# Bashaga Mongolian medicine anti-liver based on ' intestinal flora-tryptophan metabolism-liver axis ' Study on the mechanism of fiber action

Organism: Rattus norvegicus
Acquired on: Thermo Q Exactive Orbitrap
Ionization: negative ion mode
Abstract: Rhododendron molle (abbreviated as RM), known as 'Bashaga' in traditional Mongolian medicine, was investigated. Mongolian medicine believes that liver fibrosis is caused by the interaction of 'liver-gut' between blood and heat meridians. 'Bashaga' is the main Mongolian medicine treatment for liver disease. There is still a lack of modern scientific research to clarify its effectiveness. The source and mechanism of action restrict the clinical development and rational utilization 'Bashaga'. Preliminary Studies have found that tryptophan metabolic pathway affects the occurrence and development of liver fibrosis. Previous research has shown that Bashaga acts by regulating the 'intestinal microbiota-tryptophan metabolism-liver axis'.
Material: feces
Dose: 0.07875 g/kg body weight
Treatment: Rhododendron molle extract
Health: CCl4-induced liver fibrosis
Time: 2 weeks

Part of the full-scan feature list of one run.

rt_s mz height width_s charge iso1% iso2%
181 201.1239 1.5e5 11 - - -
181 307.1764 1.3e5 11 - - -
181 258.1460 1.2e5 11 - - -
181 231.1348 1.1e5 11 - - -
181 323.0808 1.1e5 23 - - -
181 227.1398 1.1e5 8 - - -
181 161.0810 1.0e5 15 - - -
181 277.1294 9.9e4 19 - - -
181 244.1302 9.2e4 13 - - -
181 226.0718 8.8e4 28 - - -
181 308.0805 8.1e4 21 - - -
181 299.0804 8.1e4 11 - - -
181 168.0657 7.9e4 27 - - -
181 286.0923 7.5e4 19 - - -
181 229.0827 6.7e4 23 - - -
181 230.0125 6.6e4 23 - - -
181 321.0652 6.6e4 28 - - -
181 205.1077 6.6e4 11 - - -
181 231.0205 6.6e4 11 - - -
181 341.1356 6.0e4 25 - - -
181 325.0960 5.8e4 25 - - -
181 213.0877 5.6e4 8 - - -
181 317.1245 4.9e4 21 - - -
181 364.1519 4.7e4 13 - - -
181 367.1064 4.2e4 8 - - -
181 273.0552 3.2e4 19 - - -
183 233.1028 4.1e5 13 - - -
183 189.0762 3.4e5 11 - - -
183 273.1346 2.9e5 11 - - -
183 231.0872 2.7e5 21 - - -
183 253.1194 1.5e5 15 - - -
183 200.0923 1.4e5 15 - - -
183 187.0969 8.6e4 34 - - -
183 249.0439 6.7e4 23 - - -
183 338.0888 6.1e4 13 - - -
183 191.0378 5.6e4 8 - - -
183 263.1500 5.0e4 8 - - -
183 784.1486 4.8e4 11 - - -
183 399.0870 4.1e4 11 - - -
183 363.0760 3.6e4 8 - - -
183 312.1090 3.3e4 19 - - -
186 156.0657 4.6e5 15 - - -
186 204.0296 3.9e5 9 - - -
186 219.1234 2.4e5 17 - - -
186 214.1081 1.5e5 11 - - -
186 193.0976 1.3e5 9 - - -
186 273.0983 9.1e4 19 - - -
186 228.0874 5.9e4 28 - - -
186 319.1401 5.6e4 17 - - -
186 317.0335 5.2e4 17 - - -
186 337.1411 5.0e4 23 - - -
186 536.2073 4.5e4 11 - - -
186 397.2233 3.8e4 24 - - -
188 267.0911 3.8e5 6 - - -
188 201.0222 2.7e5 9 - - -
188 303.1563 2.7e5 13 - - -
188 263.0597 2.6e5 19 - - -
188 301.0944 2.4e5 9 - - -
188 305.9711 2.3e5 9 - - -
188 229.1555 1.6e5 13 - - -
188 311.1251 1.4e5 11 - - -
188 499.1282 1.1e5 21 - - -
188 395.1712 1.0e5 9 1 32 -
188 293.1511 9.9e4 15 - - -
188 293.0703 8.6e4 21 - - -
188 247.1187 8.6e4 13 - - -
188 393.1210 8.0e4 28 - - -
188 148.0394 7.9e4 19 - - -
188 215.0493 7.6e4 15 - - -
188 319.0493 7.0e4 21 - - -
188 284.1142 6.6e4 17 - - -
188 159.0303 6.6e4 36 - - -
188 240.0512 5.5e4 9 - - -
188 307.9906 5.4e4 9 - - -
188 333.0648 4.3e4 17 - - -
188 246.0441 4.2e4 17 - - -
188 268.0830 4.1e4 11 - - -
188 265.1196 3.9e4 19 - - -
188 287.0596 3.9e4 13 - - -
188 285.1458 3.8e4 9 - - -
188 344.0998 3.7e4 9 - - -
188 236.0560 3.5e4 19 - - -
188 118.9316 3.3e4 28 - - -
190 297.0663 1.6e5 13 - - -
190 124.0393 1.6e5 15 - - -
190 228.0333 1.6e5 9 - - -
190 254.0669 1.2e5 21 - - -
190 365.1366 8.8e4 11 - - -
190 210.0403 7.6e4 11 - - -
190 283.0937 7.1e4 11 - - -
190 225.0765 5.1e4 15 - - -
190 163.8965 3.5e4 11 - - -
190 148.9179 3.0e4 19 - - -
192 276.0991 4.8e5 11 - - -
192 241.0717 2.9e5 11 - - -
192 323.1613 2.9e5 11 - - -
192 263.0676 2.9e5 7 - - -
192 383.0921 2.6e5 13 - - -
192 216.0874 2.4e5 9 - - -
192 145.0490 2.0e5 15 - - -
